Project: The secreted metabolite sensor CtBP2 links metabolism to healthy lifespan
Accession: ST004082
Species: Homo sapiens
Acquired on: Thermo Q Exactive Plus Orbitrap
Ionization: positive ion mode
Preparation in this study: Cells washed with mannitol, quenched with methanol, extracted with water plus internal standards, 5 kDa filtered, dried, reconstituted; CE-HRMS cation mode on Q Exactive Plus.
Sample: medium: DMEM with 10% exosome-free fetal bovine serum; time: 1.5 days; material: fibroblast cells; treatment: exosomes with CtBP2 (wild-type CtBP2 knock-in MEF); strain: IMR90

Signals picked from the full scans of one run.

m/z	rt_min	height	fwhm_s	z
827.906	3.26	1.7e4	4	-
380.802	3.26	1.5e4	3	-
325.177	3.26	1.3e4	15	-
126.921	3.26	5.9e4	6	-
243.099	3.26	4.4e4	16	1
94.930	3.26	2.7e4	5	-
296.841	3.26	2.0e4	5	-
152.935	3.26	1.4e4	6	-
227.068	3.27	3.2e4	21	-
173.057	3.27	1.6e4	18	-
158.040	3.28	2.0e4	6	1
745.943	3.28	1.8e4	5	-
441.188	3.30	1.2e4	16	-
118.086	3.32	5.1e4	7	-
73.330	3.32	3.9e4	10	-
69.113	3.32	1.2e4	3	-
225.052	3.32	1.2e4	21	-
150.969	3.32	3.9e4	4	-
122.924	3.38	9.9e4	5	-
74.096	3.38	5.1e4	10	-
69.113	3.39	1.8e4	4	-
150.969	3.39	4.5e4	5	-
118.086	3.44	8.6e4	7	-
290.847	3.44	7.9e4	2	-
206.886	3.44	5.2e4	2	-
458.769	3.44	2.8e4	2	-
292.845	3.44	2.7e4	2	-
374.808	3.44	2.0e4	2	-
208.884	3.44	1.4e4	2	-
88.095	3.45	7.7e4	2	-
173.176	3.45	3.5e4	2	-
204.170	3.45	3.4e4	3	-
88.089	3.45	1.4e4	2	-
93.602	3.45	7.6e4	2	-
204.226	3.45	6.1e4	2	-
102.617	3.45	2.7e4	2	-
129.138	3.45	2.4e4	2	-
167.013	3.46	2.7e4	16	1
73.330	3.48	1.8e4	5	-
147.168	3.50	7.5e4	2	-
160.990	3.50	2.6e4	40	-
129.138	3.50	2.5e4	2	-
73.586	3.50	1.3e4	2	-
112.112	3.50	1.2e4	2	-
192.980	3.50	1.2e4	43	-
146.974	3.51	3.5e4	41	-
118.086	3.52	8.8e4	5	-
73.065	3.53	4.9e4	21	-
87.080	3.53	3.8e4	21	-
141.091	3.58	1.3e4	7	1
65.060	3.60	1.2e5	7	-
73.330	3.60	1.9e4	5	-
150.969	3.61	4.0e4	7	1
118.086	3.62	9.7e4	6	-
73.065	3.62	4.6e4	5	-
710.128	3.64	1.0e5	2	1
167.013	3.64	2.5e4	6	-
90.111	3.64	1.9e4	2	-
206.186	3.64	1.2e4	2	-
87.092	3.66	3.6e4	6	-
73.065	3.67	4.9e4	18	-
87.080	3.67	3.8e4	45	-
141.091	3.67	1.3e4	4	-
150.969	3.68	4.6e4	5	-
122.924	3.68	1.6e4	2	-
69.113	3.70	3.2e4	19	-
167.013	3.70	2.6e4	4	-
74.096	3.76	5.5e4	71	-
167.013	3.77	2.5e4	4	-
118.086	3.77	9.9e4	13	-
88.112	3.77	3.2e4	37	-
141.091	3.77	1.2e4	3	-
167.013	3.79	2.6e4	3	-
73.330	3.79	1.6e4	5	-
132.958	3.81	1.4e4	10	-
156.042	3.82	9.3e4	3	1
660.988	3.82	7.6e4	23	-
661.982	3.82	4.5e4	15	-
243.099	3.82	3.2e4	4	1
191.972	3.82	1.3e4	3	-
103.123	3.84	1.6e4	2	-
65.060	3.85	1.3e5	7	-
77.023	3.87	1.7e4	54	-
141.091	3.90	1.2e4	5	-
69.113	3.90	3.8e4	6	-
84.960	3.90	2.3e4	43	-
167.013	3.92	2.7e4	4	-
205.143	3.93	1.8e4	40	-
141.091	3.95	1.2e4	8	-
118.086	3.96	1.0e5	9	1
115.075	3.96	1.4e4	24	-
624.033	3.96	1.5e4	24	-
150.969	3.97	6.3e4	15	-
167.013	3.97	2.6e4	3	-
168.979	3.97	1.8e4	43	-
111.011	3.97	1.3e4	34	-
157.086	4.00	1.2e4	13	-
138.991	4.01	1.2e5	2	-
162.990	4.01	1.4e4	3	-
85.963	4.02	1.3e5	2	-
125.986	4.02	1.2e5	2	-
149.012	4.02	1.2e5	2	-
86.956	4.02	7.4e4	2	-
163.027	4.02	5.6e4	2	-
86.964	4.02	5.2e4	2	-
149.979	4.02	4.4e4	2	-
135.999	4.02	4.1e4	2	-
198.958	4.02	3.8e4	2	-
124.973	4.02	3.8e4	2	-
144.980	4.02	3.2e4	2	-
175.027	4.02	2.3e4	2	-
168.990	4.02	2.3e4	2	-
177.007	4.02	1.7e4	2	-
219.054	4.02	1.7e4	2	-
137.000	4.02	1.4e4	2	-
189.007	4.02	1.3e4	2	-
122.976	4.02	1.3e4	2	-
212.973	4.02	1.2e4	2	-
184.997	4.03	7.6e4	3	-
167.989	4.03	5.3e4	2	-
170.979	4.03	5.2e4	2	-
183.017	4.03	4.4e4	3	-
106.963	4.03	4.2e4	2	-
100.028	4.03	3.9e4	2	-
190.002	4.03	3.2e4	2	-
162.007	4.03	3.0e4	2	-
211.012	4.03	2.8e4	2	-
182.005	4.03	2.7e4	2	-
113.036	4.03	2.6e4	2	-
195.017	4.03	2.6e4	2	-
199.012	4.03	2.6e4	2	-
121.033	4.03	2.2e4	2	-
705.980	4.03	2.0e4	3	-
166.010	4.03	1.8e4	2	-
207.017	4.03	1.7e4	2	-
179.022	4.03	1.6e4	2	-
157.000	4.03	1.6e4	2	-
192.017	4.03	1.6e4	2	-
184.994	4.03	1.6e4	2	-
132.958	4.03	1.5e4	3	-
181.038	4.03	1.4e4	2	-
168.982	4.03	1.4e4	2	-
212.992	4.03	1.3e4	2	-
193.038	4.03	1.3e4	2	-
169.000	4.03	1.1e4	2	-
167.022	4.03	1.3e5	2	-
222.170	4.06	1.1e4	24	1
101.060	4.07	1.3e4	25	-
150.969	4.10	7.7e4	13	-
168.979	4.10	2.7e4	11	-
181.987	4.10	2.6e4	12	-
73.065	4.11	4.6e4	10	-
167.013	4.11	2.9e4	8	-
103.075	4.11	1.5e4	66	-
164.984	4.11	1.4e4	21	-
69.113	4.13	4.3e4	12	-
215.128	4.13	1.8e4	25	-
156.042	4.15	2.7e4	11	-
73.330	4.15	1.4e4	13	-
120.981	4.15	1.4e4	4	-
218.186	4.15	5.5e4	2	-
167.013	4.15	2.7e4	5	-
109.597	4.15	2.6e4	2	-
118.086	4.16	1.0e5	3	1
111.011	4.17	1.4e4	11	-
141.091	4.17	1.3e4	5	1
157.086	4.18	1.2e4	10	-
205.143	4.20	2.1e4	15	-
113.060	4.20	1.2e4	6	-
118.086	4.21	1.0e5	4	-
177.134	4.23	1.3e5	2	-
209.078	4.23	1.1e4	4	-
634.875	4.24	1.5e5	2	1
85.026	4.24	1.3e5	5	1
702.862	4.24	1.1e5	2	-
532.894	4.24	1.0e5	2	-
464.907	4.24	8.3e4	2	-
600.882	4.24	6.3e4	2	-
770.849	4.24	5.3e4	2	-
668.869	4.24	4.6e4	2	1
736.856	4.24	4.1e4	2	-
838.835	4.24	4.1e4	2	1
310.912	4.24	3.8e4	4	-
711.997	4.24	3.7e4	4	1
117.016	4.24	3.5e4	5	-
295.942	4.24	3.3e4	3	-
197.078	4.24	3.0e4	5	-
159.967	4.24	2.5e4	3	-
198.956	4.24	2.3e4	3	-
506.887	4.24	2.1e4	3	-
128.953	4.24	2.0e4	3	-
533.396	4.24	1.9e4	2	-
264.928	4.24	1.8e4	3	-
256.962	4.24	1.6e4	3	-
567.390	4.24	1.6e4	2	-
540.881	4.24	1.5e4	3	-
574.875	4.24	1.5e4	3	-
296.942	4.24	1.4e4	3	-
193.083	4.24	1.4e4	5	-
432.917	4.24	1.3e4	2	-
